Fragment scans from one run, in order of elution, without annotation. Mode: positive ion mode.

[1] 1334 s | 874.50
298.997	38
575.503	80
599.505	100
600.507	41
601.519	98
602.518	38
603.532	51
604.544	27
625.522	37
627.526	41
850.576	41
851.567	27
852.576	29
853.618	32
856.566	35
857.522	72
858.539	51
859.531	43
862.525	28
868.558	36
872.583	28
874.495	99

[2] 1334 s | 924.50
298.994	25
625.521	69
626.522	21
627.527	46
628.540	24
885.558	20
900.497	20
901.522	81
902.517	47
903.522	34
904.529	22
907.533	52
909.549	36
910.549	30
911.471	23
912.455	19
914.643	18
918.494	18
920.456	21
921.483	19
922.474	20
924.503	100

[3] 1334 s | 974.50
369.348	20
527.255	21
543.242	47
951.535	24
951.619	22
953.636	26
955.710	28
957.750	22
957.876	37
958.488	22
958.675	24
959.207	41
959.424	37
959.650	40
960.690	35
961.484	78
962.459	100
963.474	74
964.519	44
965.471	78
967.753	28
971.720	37

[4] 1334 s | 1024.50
543.215	32
544.248	20
820.540	33
1001.702	22
1002.698	45
1003.532	50
1004.471	34
1004.614	45
1006.660	27
1006.758	20
1010.710	23
1011.623	50
1012.683	32
1012.721	52
1013.757	32
1015.550	100
1016.784	57
1018.745	45
1021.415	23
1021.671	18
1022.411	18
1022.595	23

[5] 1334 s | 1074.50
1051.507	25
1051.686	16
1052.804	21
1053.784	16
1056.760	19
1057.804	21
1058.526	12
1058.726	21
1058.770	42
1059.481	12
1060.660	16
1063.630	16
1063.765	37
1064.336	21
1067.657	23
1067.728	71
1068.675	100
1068.796	12
1069.204	17
1069.586	29
1069.660	21
1071.401	12

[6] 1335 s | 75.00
50.014	2
51.025	3
53.002	10
53.039	8
55.055	3
56.051	4
58.028	4
58.067	4
59.050	100
60.045	29
61.027	4
61.038	10
65.041	3
68.052	3
69.045	24
70.064	8
72.043	3
72.080	2
73.062	3

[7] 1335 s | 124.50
58.066	23
59.050	100
60.047	17
65.039	34
72.082	14
73.066	28
77.039	34
79.055	16
80.049	12
91.054	12
93.059	32
100.073	13
106.065	22
107.076	21
108.080	18
109.009	22
109.076	14
115.057	18
118.089	56
120.082	14
121.029	17
122.097	40

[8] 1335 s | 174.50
57.070	9
73.065	5
91.055	5
93.061	7
102.092	18
115.053	5
121.029	4
121.084	5
131.096	6
135.046	5
135.102	7
149.025	24
152.145	5
158.097	6
158.156	100
159.159	12
163.040	5
163.127	5
169.095	5
170.099	7
171.098	5
172.109	7

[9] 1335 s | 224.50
67.054	13
77.038	13
95.085	16
121.027	13
140.999	16
145.101	18
149.023	100
155.068	14
158.025	15
159.065	14
159.116	15
177.057	13
177.124	14
203.143	13
205.158	81
207.169	17
209.156	12
212.151	18
214.090	14
217.107	15
219.175	20
220.180	22

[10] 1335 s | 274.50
57.069	7
69.068	2
71.085	4
121.027	3
149.022	100
150.025	17
158.153	9
201.048	3
205.084	6
247.243	2
251.195	2
256.295	9
257.302	2
265.254	3
270.279	57
271.280	17

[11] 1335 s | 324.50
67.054	14
81.070	20
95.086	26
109.101	15
133.098	14
135.116	15
139.112	15
185.117	31
239.236	26
241.179	23
270.281	13
281.246	47
282.253	15
297.280	17
304.303	14
307.263	57
308.272	16
312.359	56
313.273	100
314.277	33
315.252	20
319.291	16

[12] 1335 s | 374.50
72.081	23
86.097	26
118.088	34
121.102	21
132.103	60
135.117	22
149.024	54
247.245	48
265.255	92
336.330	21
339.292	100
340.294	23
340.357	27
354.337	32
357.303	83
358.302	21
364.289	36
368.396	21
369.355	99
370.340	83
371.331	28
372.351	59

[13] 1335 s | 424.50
120.081	41
129.018	10
149.025	26
149.060	9
166.087	60
167.088	10
171.139	100
172.143	11
195.124	27
391.347	9
400.336	8
403.303	22
404.318	32
405.326	20
408.295	13
410.301	11
411.311	10
413.321	10
415.326	10
417.336	8
419.348	11
420.303	27

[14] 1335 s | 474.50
89.059	22
133.086	43
177.112	18
239.147	79
283.174	100
284.177	16
322.349	18
341.014	16
419.347	14
429.092	14
433.365	16
435.370	25
436.368	14
445.120	22
452.394	38
457.348	26
462.348	13
463.352	14
464.366	17
468.293	15
468.400	14
469.314	18

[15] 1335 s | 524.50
107.048	18
133.084	21
147.063	19
149.059	65
158.911	26
167.070	39
174.886	76
184.071	30
281.050	69
282.051	19
327.200	63
415.033	21
419.350	97
420.355	33
475.413	100
476.419	37
501.378	24
503.101	22
508.579	21
517.347	59
519.135	26
522.590	55

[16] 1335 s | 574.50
133.087	12
184.073	20
371.230	29
377.341	38
527.258	30
550.627	100
551.493	17
551.632	53
552.400	49
552.629	17
553.408	19
557.446	13
559.378	16
559.469	17
561.383	51
562.357	30
563.374	13
567.445	24
568.444	15
569.437	68
570.441	41
571.432	18

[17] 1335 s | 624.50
355.069	70
419.345	45
543.225	40
549.428	44
567.439	98
568.442	43
585.448	85
586.451	42
601.521	91
602.519	36
603.454	68
603.534	58
604.456	42
605.409	62
606.422	46
607.440	31
609.462	44
610.185	100
611.182	71
612.173	54
612.407	44
614.481	31

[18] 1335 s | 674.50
184.073	15
429.088	10
495.267	22
523.467	8
543.229	9
551.328	27
552.328	11
607.390	33
608.395	17
650.437	10
651.458	19
652.471	10
656.532	8
659.430	87
660.436	41
661.426	29
662.433	9
663.456	100
664.454	49
665.451	18
670.560	7
672.528	18

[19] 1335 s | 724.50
184.073	81
185.077	12
666.474	3
682.453	5
682.573	2
685.580	2
701.404	5
702.549	3
703.573	100
704.577	57
705.585	26
706.582	11
707.588	2
708.491	2
716.554	7
717.575	6
718.587	3
719.571	3
720.568	3
721.571	2
722.540	4

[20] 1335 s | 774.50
184.072	63
185.076	12
751.575	3
754.531	4
755.587	6
756.558	30
757.563	19
758.226	3
758.568	24
759.569	14
760.585	100
761.589	55
762.594	17
763.584	5
764.549	3
766.554	5
767.552	7
768.576	19
769.581	12
770.573	13
771.527	3
772.569	11

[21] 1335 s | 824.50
184.072	28
185.075	5
761.446	4
762.454	3
785.444	4
786.453	2
800.545	3
802.555	3
804.557	13
805.556	8
806.565	100
807.570	63
808.576	26
809.580	9
810.597	28
811.614	21
812.615	14
813.616	4
818.501	4
820.522	31
821.529	15
822.533	9

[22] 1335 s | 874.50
298.996	28
575.503	95
576.507	44
599.504	100
600.513	24
601.519	69
602.527	34
603.532	54
604.540	25
625.525	34
626.533	24
627.532	31
806.568	22
850.587	31
851.572	24
854.574	22
857.520	55
859.537	30
860.525	23
864.566	22
871.536	21
874.490	60

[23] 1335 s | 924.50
298.990	25
309.276	14
625.513	63
626.523	25
627.530	39
628.532	23
901.506	86
902.527	32
902.658	14
903.533	30
906.705	17
907.531	32
908.523	29
909.549	22
910.537	28
911.496	32
913.437	15
914.455	14
920.466	15
921.486	29
922.515	17
924.502	100

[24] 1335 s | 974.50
543.238	42
544.236	25
844.494	30
951.534	53
952.614	43
953.629	48
954.415	28
957.481	32
958.663	32
959.438	21
959.673	51
961.459	100
962.513	23
963.481	91
964.463	27
965.513	39
966.523	21
967.597	45
968.455	25
969.741	36
970.401	28
971.541	50

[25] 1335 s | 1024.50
543.220	45
741.516	37
821.517	45
1001.634	78
1002.596	43
1002.712	40
1003.367	43
1003.666	71
1005.130	43
1005.537	100
1009.382	93
1011.394	64
1011.522	29
1013.812	29
1014.630	29
1015.620	65
1016.773	29
1017.621	32
1017.776	97
1020.619	69
1021.572	29
1022.675	29

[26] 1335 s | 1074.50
741.502	30
1030.472	22
1051.426	44
1051.514	25
1051.670	36
1053.673	22
1058.513	49
1059.666	49
1060.658	25
1061.584	22
1061.664	22
1062.764	93
1063.462	27
1064.444	38
1067.380	22
1067.645	100
1068.642	36
1069.344	67
1069.648	33
1071.296	50
1072.276	22
1072.820	42

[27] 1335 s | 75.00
51.023	5
53.002	13
53.039	8
55.053	2
56.050	3
58.029	4
58.065	5
58.875	5
59.050	100
60.045	38
61.036	17
62.032	4
65.038	5
68.049	2
69.044	16
70.064	6
72.043	3

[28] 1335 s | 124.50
55.054	25
58.064	42
59.050	100
59.071	19
60.045	22
65.038	77
72.082	22
73.065	40
77.038	38
79.054	28
91.054	31
93.056	23
106.065	20
108.080	35
109.012	23
109.074	17
114.093	19
117.060	20
118.087	93
121.028	49
121.079	16
122.096	52

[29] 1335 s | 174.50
57.069	11
73.065	5
77.038	4
93.056	7
102.090	19
118.068	4
121.026	6
130.065	6
135.042	5
135.110	8
149.021	20
149.116	6
152.141	7
157.086	5
158.099	6
158.153	100
159.158	12
161.100	6
163.034	5
170.095	13
171.104	4
172.108	5

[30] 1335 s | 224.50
57.069	12
77.038	16
93.067	12
121.025	11
135.116	14
141.001	16
145.099	12
147.117	12
149.023	100
155.074	12
158.029	12
159.067	20
173.080	14
177.054	15
200.201	12
205.159	66
206.165	15
207.164	12
214.089	11
217.104	20
219.174	31
220.182	25

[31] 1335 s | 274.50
57.070	6
71.086	3
121.030	3
149.024	100
150.027	9
158.155	8
201.045	3
205.085	6
256.300	5
265.252	2
270.279	44
271.282	12

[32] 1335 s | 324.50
67.054	14
81.069	16
95.086	21
109.102	14
121.100	14
139.111	16
147.082	15
185.117	34
239.237	21
241.181	33
257.246	14
270.280	16
281.249	55
282.255	19
297.281	24
299.259	13
307.264	44
308.268	14
312.364	55
313.275	100
314.282	32
315.259	29

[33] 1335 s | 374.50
72.082	22
86.096	30
106.086	22
118.086	32
121.101	26
132.102	74
135.117	24
149.023	54
247.241	34
265.254	94
336.326	27
339.290	100
340.292	23
340.358	31
354.337	22
357.298	76
363.307	24
364.290	43
369.351	71
370.335	77
371.334	22
372.346	59

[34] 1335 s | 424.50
120.079	41
129.016	11
133.087	8
149.022	32
166.085	64
171.137	100
172.140	15
185.079	11
195.121	23
384.330	8
391.338	15
400.327	8
403.307	9
404.312	38
405.324	14
407.349	9
408.288	19
409.332	11
410.304	8
415.338	8
420.287	19
421.322	24

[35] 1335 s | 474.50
89.058	23
133.084	45
147.066	16
149.059	15
177.109	22
239.147	82
283.174	100
284.174	19
322.343	15
341.017	30
429.095	22
435.365	30
445.117	23
451.362	19
452.392	40
455.348	17
457.354	22
462.341	14
463.349	20
465.369	21
468.282	17
469.319	22

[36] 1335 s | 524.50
107.048	16
133.084	16
149.059	54
158.910	18
167.069	26
174.886	58
176.883	15
184.073	26
281.050	60
282.050	16
327.199	53
419.350	80
420.354	34
475.413	100
476.417	41
501.378	21
503.392	18
508.578	21
517.352	41
518.349	17
519.141	15
522.588	34

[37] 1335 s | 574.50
133.087	15
184.073	20
313.271	16
371.228	35
377.339	33
527.258	33
549.428	12
550.628	100
551.631	66
552.403	52
553.404	21
556.435	13
557.448	13
559.468	17
561.381	59
562.354	27
563.372	18
567.446	29
568.445	17
569.431	67
570.440	33
571.441	22

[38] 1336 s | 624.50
355.073	66
419.352	32
531.418	29
543.233	34
549.430	49
567.443	100
568.447	37
585.449	95
586.454	46
600.502	37
601.518	97
602.515	29
603.405	28
603.461	30
603.528	54
604.452	32
605.402	66
606.411	27
610.183	85
611.185	53
612.180	40
617.158	30

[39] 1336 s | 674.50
184.073	16
383.176	9
429.093	11
495.264	23
496.265	7
551.327	27
552.328	11
607.389	33
608.388	16
650.438	10
651.455	29
652.473	9
659.431	95
660.431	45
661.427	23
662.439	9
663.450	100
664.456	50
665.451	24
666.435	8
670.543	8
672.518	17

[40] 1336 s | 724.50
184.072	79
185.076	13
666.488	2
682.457	7
683.466	3
683.578	2
685.558	3
701.402	5
701.563	3
702.407	2
702.540	3
703.573	100
704.579	74
705.583	26
706.579	9
716.541	8
717.575	6
718.570	5
719.550	6
720.549	2
721.546	3
722.547	2

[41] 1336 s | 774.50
184.073	58
185.077	11
739.470	5
752.552	4
754.547	5
755.584	4
756.558	31
757.560	16
758.572	21
759.575	13
760.586	100
761.588	54
762.595	18
763.594	5
764.536	6
766.560	6
767.546	7
768.584	18
769.573	11
770.556	12
771.570	6
772.579	8

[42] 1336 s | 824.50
184.074	27
185.077	4
575.501	3
761.450	4
785.447	3
800.554	2
801.562	2
804.556	13
805.561	8
806.569	100
807.574	56
808.580	23
809.580	9
810.600	28
811.612	18
812.622	13
813.626	6
818.512	2
820.528	28
821.528	19
822.529	10

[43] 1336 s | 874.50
298.990	37
575.500	100
576.508	40
599.502	100
600.508	53
601.514	76
602.524	35
603.531	56
625.525	23
627.532	24
850.566	48
851.579	32
852.246	20
852.558	20
856.552	29
857.521	41
859.525	25
860.542	30
861.583	21
863.545	25
872.578	33
874.495	92

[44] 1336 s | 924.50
298.997	21
625.517	68
626.530	34
627.535	54
628.545	18
629.553	21
886.559	27
900.510	26
901.516	81
902.524	72
903.528	23
907.535	31
908.552	23
909.546	38
910.543	24
912.454	18
913.508	16
919.475	23
920.469	22
921.482	18
922.508	19
924.504	100

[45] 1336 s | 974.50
543.232	40
950.563	49
951.437	38
952.549	45
952.718	28
954.516	31
954.620	28
957.570	31
958.668	28
958.777	28
959.169	27
960.499	31
961.478	100
962.464	69
962.590	34
963.478	82
964.483	37
966.516	28
968.602	54
970.354	30
971.388	31
972.344	31

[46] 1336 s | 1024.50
543.226	33
1002.354	30
1002.736	25
1005.595	30
1007.658	42
1008.677	65
1010.586	38
1010.717	28
1011.780	25
1012.355	38
1013.652	60
1014.576	35
1014.657	25
1014.729	35
1015.670	40
1016.611	40
1017.574	100
1018.652	55
1019.521	45
1019.675	50
1021.624	35
1022.771	25

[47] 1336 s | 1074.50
543.228	22
741.534	34
821.525	31
844.545	18
1051.506	33
1051.788	20
1052.741	60
1054.327	25
1054.602	20
1054.803	25
1061.400	20
1061.557	20
1061.831	18
1063.623	35
1063.798	15
1065.521	15
1067.657	100
1068.562	30
1068.668	100
1070.289	46
1070.760	20
1071.810	15

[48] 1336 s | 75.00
50.017	3
51.022	5
53.003	14
53.037	10
54.006	4
55.053	3
56.051	4
58.066	3
58.863	3
59.049	100
60.044	42
61.037	20
65.040	7
67.050	3
68.051	4
69.044	22
70.062	3
72.043	4

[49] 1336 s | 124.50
58.065	33
59.050	100
59.072	17
60.047	17
65.038	69
72.081	34
73.065	41
77.038	30
79.053	16
86.061	18
91.053	28
92.049	16
93.057	27
100.077	27
106.063	29
108.082	46
109.010	29
118.087	82
119.048	20
120.081	17
121.028	45
122.096	49

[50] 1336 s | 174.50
57.070	12
59.049	4
73.066	4
91.053	7
93.058	6
102.092	13
107.081	4
117.063	4
121.029	5
135.106	9
146.092	4
149.023	26
152.143	5
156.079	4
157.094	5
158.097	5
158.154	100
159.156	12
163.038	5
163.121	5
170.096	8
171.103	5

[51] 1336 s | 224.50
69.071	13
73.066	17
77.039	14
93.071	15
95.087	12
119.084	11
121.102	13
129.070	11
135.118	12
141.000	24
147.077	11
149.024	100
155.075	14
158.027	16
159.067	21
177.055	12
205.159	45
207.156	14
214.087	12
217.106	15
219.177	16
220.186	25

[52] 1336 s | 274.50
57.070	5
71.086	2
121.028	4
149.024	100
150.026	11
158.154	5
205.086	7
256.301	5
265.252	3
270.280	39
271.284	11

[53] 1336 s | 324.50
57.070	11
67.055	11
81.070	19
95.086	26
109.101	15
121.102	15
123.117	13
185.120	30
239.238	20
241.181	24
263.241	13
270.281	13
281.250	70
282.250	19
297.279	11
304.302	14
307.264	55
308.270	18
312.363	44
313.275	100
314.277	28
315.256	18

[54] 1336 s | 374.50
72.080	12
86.096	32
118.084	16
121.100	17
132.101	71
133.099	16
135.116	23
149.022	36
247.241	31
265.253	84
266.257	19
338.342	17
339.289	100
340.291	24
340.356	17
357.299	67
358.299	15
364.286	24
369.348	44
370.333	70
371.333	28
372.346	32

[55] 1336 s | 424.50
120.080	63
121.085	15
133.086	14
149.023	36
166.085	82
167.087	12
171.138	100
172.140	11
195.124	27
391.342	11
400.328	13
403.305	12
404.315	33
405.327	19
407.339	12
408.288	30
409.308	16
410.311	14
411.335	11
413.323	16
419.363	12
420.292	28

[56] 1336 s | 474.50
89.059	28
133.086	47
149.058	17
177.111	21
239.150	79
283.174	100
284.176	18
322.346	15
341.016	24
419.346	24
429.087	22
435.363	27
445.120	30
452.316	15
452.393	35
453.391	18
457.354	28
463.348	23
464.362	17
465.365	25
468.283	31
469.310	15

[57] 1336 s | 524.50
107.049	17
133.086	24
149.059	54
158.912	18
167.069	32
174.886	56
184.073	21
281.051	70
282.049	20
327.200	56
415.038	18
419.352	92
420.355	37
475.413	100
476.420	46
501.376	29
503.107	28
508.577	25
517.349	50
518.349	21
519.141	24
522.592	42

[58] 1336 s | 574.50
184.074	14
371.227	28
377.343	24
527.258	25
550.627	100
551.501	15
551.631	50
552.404	43
552.637	12
553.419	32
554.429	12
557.461	12
559.371	14
559.473	13
561.380	45
562.366	33
567.440	20
568.449	14
569.434	59
570.437	33
571.440	17
572.442	12

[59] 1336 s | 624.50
355.071	55
419.348	27
531.418	23
543.228	26
549.430	43
567.442	100
568.445	39
585.452	80
586.455	35
600.501	26
601.518	56
602.515	33
603.456	66
603.529	33
604.457	30
605.408	52
606.419	34
607.447	22
609.467	31
610.183	84
611.183	50
612.178	37

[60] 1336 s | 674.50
184.072	13
367.198	8
495.266	26
496.268	7
543.232	8
551.324	26
552.327	12
607.391	30
608.394	18
650.443	9
651.445	25
652.464	11
656.528	8
658.507	9
659.430	100
660.428	49
661.420	26
663.452	88
664.456	48
665.443	20
670.542	8
672.521	18

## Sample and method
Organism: Homo sapiens
Acquired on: TripleTOF 5600+
Clinical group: NASH without carcinoma
Material: serum
Method: SWATH positive mode
Project: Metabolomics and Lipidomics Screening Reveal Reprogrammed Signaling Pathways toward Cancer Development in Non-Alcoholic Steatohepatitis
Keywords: NASH, HCC, Cancer, Metabolomics
